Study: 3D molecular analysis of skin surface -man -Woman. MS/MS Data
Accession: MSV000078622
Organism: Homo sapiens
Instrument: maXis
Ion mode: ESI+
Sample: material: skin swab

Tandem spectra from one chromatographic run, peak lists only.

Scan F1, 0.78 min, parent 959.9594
# Peak m/z, abundance
289.066, 94
431.741, 83
597.186, 60
598.188, 60
598.641, 55
681.714, 96
740.157, 100
878.375, 62
939.006, 55
957.115, 51

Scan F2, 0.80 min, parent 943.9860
# Peak m/z, abundance
183.099, 19
312.830, 19
312.894, 22
323.860, 27
480.806, 19
547.594, 17
685.043, 15
689.850, 15
839.326, 26
943.993, 100

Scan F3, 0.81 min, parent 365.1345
# Peak m/z, abundance
151.974, 92
251.085, 100
252.162, 44
267.326, 10
268.337, 10
303.689, 71
305.363, 65
306.153, 58
341.236, 88
363.221, 88

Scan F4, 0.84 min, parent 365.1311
# Peak m/z, abundance
89.954, 57
127.887, 36
288.924, 25
306.365, 43
309.204, 30
327.138, 26
348.072, 42
350.948, 34
362.966, 42
365.135, 100

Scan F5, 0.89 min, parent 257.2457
# Peak m/z, abundance
103.074, 22
133.084, 22
149.100, 28
150.139, 23
197.872, 28
206.001, 28
213.923, 29
237.192, 25
255.052, 23
257.247, 100

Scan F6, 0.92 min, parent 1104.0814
# Peak m/z, abundance
107.054, 46
183.100, 100
185.106, 49
608.950, 30
790.984, 38
822.539, 37
981.915, 37
992.979, 41
993.224, 30
1060.061, 29

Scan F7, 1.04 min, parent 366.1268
# Peak m/z, abundance
98.974, 77
166.043, 62
228.037, 77
235.054, 100
243.110, 62
307.841, 19
348.102, 35

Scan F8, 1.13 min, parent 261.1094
# Peak m/z, abundance
94.110, 64
142.988, 75
155.061, 76
166.980, 66
189.129, 100
224.903, 63
236.922, 71
244.997, 86
248.141, 88
259.102, 69

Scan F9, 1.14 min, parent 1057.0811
# Peak m/z, abundance
133.116, 33
450.365, 41
504.402, 38
693.786, 31
891.869, 30
937.407, 40
943.979, 30
944.013, 100
965.741, 41
1022.942, 29

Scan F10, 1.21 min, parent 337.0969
# Peak m/z, abundance
217.944, 65
240.035, 42
244.988, 67
296.082, 86
303.189, 93
335.164, 81
335.215, 100
335.259, 93
335.335, 74

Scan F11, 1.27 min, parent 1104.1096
# Peak m/z, abundance
183.098, 100
501.148, 39
591.721, 25
814.027, 26
823.229, 29
830.446, 29
922.042, 29
943.994, 24
992.728, 24
1057.845, 31

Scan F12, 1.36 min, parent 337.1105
# Peak m/z, abundance
173.013, 43
195.127, 44
220.866, 55
226.213, 51
232.106, 46
238.229, 41
285.211, 43
296.843, 41
331.244, 44
337.107, 100

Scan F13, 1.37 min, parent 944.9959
# Peak m/z, abundance
187.055, 77
355.861, 68
403.049, 52
473.740, 75
656.274, 100
758.140, 43
923.004, 57
930.626, 43
940.953, 55
944.989, 98

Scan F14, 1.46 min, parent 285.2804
# Peak m/z, abundance
100.895, 25
107.081, 22
113.059, 24
139.109, 33
146.113, 29
170.969, 22
216.193, 23
218.965, 27
247.966, 30
285.282, 100

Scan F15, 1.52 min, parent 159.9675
# Peak m/z, abundance
106.993, 50
139.965, 51
141.961, 100

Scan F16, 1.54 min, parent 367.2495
# Peak m/z, abundance
205.110, 35
233.111, 25
243.104, 34
273.028, 37
279.935, 45
316.049, 38
322.253, 20
324.204, 36
333.050, 16
365.135, 100

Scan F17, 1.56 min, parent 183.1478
# Peak m/z, abundance
82.880, 29
102.951, 30
115.964, 24
124.083, 20
125.065, 25
141.959, 100
143.956, 23
145.938, 20
161.967, 20
181.082, 26

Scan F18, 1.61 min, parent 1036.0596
# Peak m/z, abundance
115.035, 40
345.933, 7
416.997, 33
629.967, 40
784.889, 31
804.571, 5
943.817, 41
943.985, 100
944.967, 34

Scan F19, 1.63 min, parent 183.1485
# Peak m/z, abundance
76.016, 5
102.113, 26
124.074, 21
125.060, 47
141.958, 100
143.877, 16
159.964, 28
160.965, 28
179.943, 47
181.074, 31

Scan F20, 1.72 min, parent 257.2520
# Peak m/z, abundance
103.077, 100
115.110, 75
139.114, 68
143.102, 68
149.128, 68
192.103, 69
214.001, 66
227.157, 68
237.217, 71
238.991, 68

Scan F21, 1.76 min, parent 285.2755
# Peak m/z, abundance
117.090, 57
145.023, 38
149.129, 33
183.177, 40
188.173, 37
217.113, 31
223.211, 33
253.247, 33
273.696, 37
285.275, 100

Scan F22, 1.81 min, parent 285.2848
# Peak m/z, abundance
103.076, 81
111.116, 77
125.132, 100
139.958, 77
145.117, 75
199.033, 85
226.108, 79
243.224, 87
247.234, 83
283.138, 79

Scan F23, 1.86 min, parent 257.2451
# Peak m/z, abundance
92.999, 40
93.070, 39
130.080, 32
163.151, 42
167.146, 60
186.924, 31
214.983, 39
219.221, 34
255.128, 37
257.248, 100

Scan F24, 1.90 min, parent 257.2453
# Peak m/z, abundance
103.077, 37
110.103, 20
117.095, 30
159.135, 21
159.977, 23
173.162, 25
236.144, 21
238.219, 23
239.148, 20
257.247, 100

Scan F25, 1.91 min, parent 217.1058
# Peak m/z, abundance
177.010, 100
205.056, 48

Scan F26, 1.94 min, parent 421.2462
# Peak m/z, abundance
171.136, 42
185.116, 44
247.030, 39
309.239, 37
313.203, 100
327.196, 41
339.203, 37
357.199, 43
380.218, 34
419.268, 40

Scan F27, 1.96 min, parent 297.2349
# Peak m/z, abundance
161.097, 37
183.105, 30
219.206, 36
239.236, 58
251.075, 36
257.248, 100
258.257, 40
268.933, 42
275.253, 36
297.237, 30

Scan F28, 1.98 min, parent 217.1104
# Peak m/z, abundance
139.920, 72
171.097, 59
174.094, 88
177.007, 74
177.045, 57
193.947, 48
197.019, 19
201.181, 83
206.089, 100
215.094, 53

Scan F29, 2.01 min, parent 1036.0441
# Peak m/z, abundance
115.031, 22
652.063, 21
768.741, 23
778.090, 21
880.422, 30
944.005, 100
944.973, 23
946.902, 22
989.764, 20
994.472, 22

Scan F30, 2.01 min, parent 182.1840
# Peak m/z, abundance
89.941, 41
95.975, 49
97.970, 45
99.984, 48
100.931, 55
123.039, 48
124.092, 53
139.965, 54
141.958, 48
163.043, 100
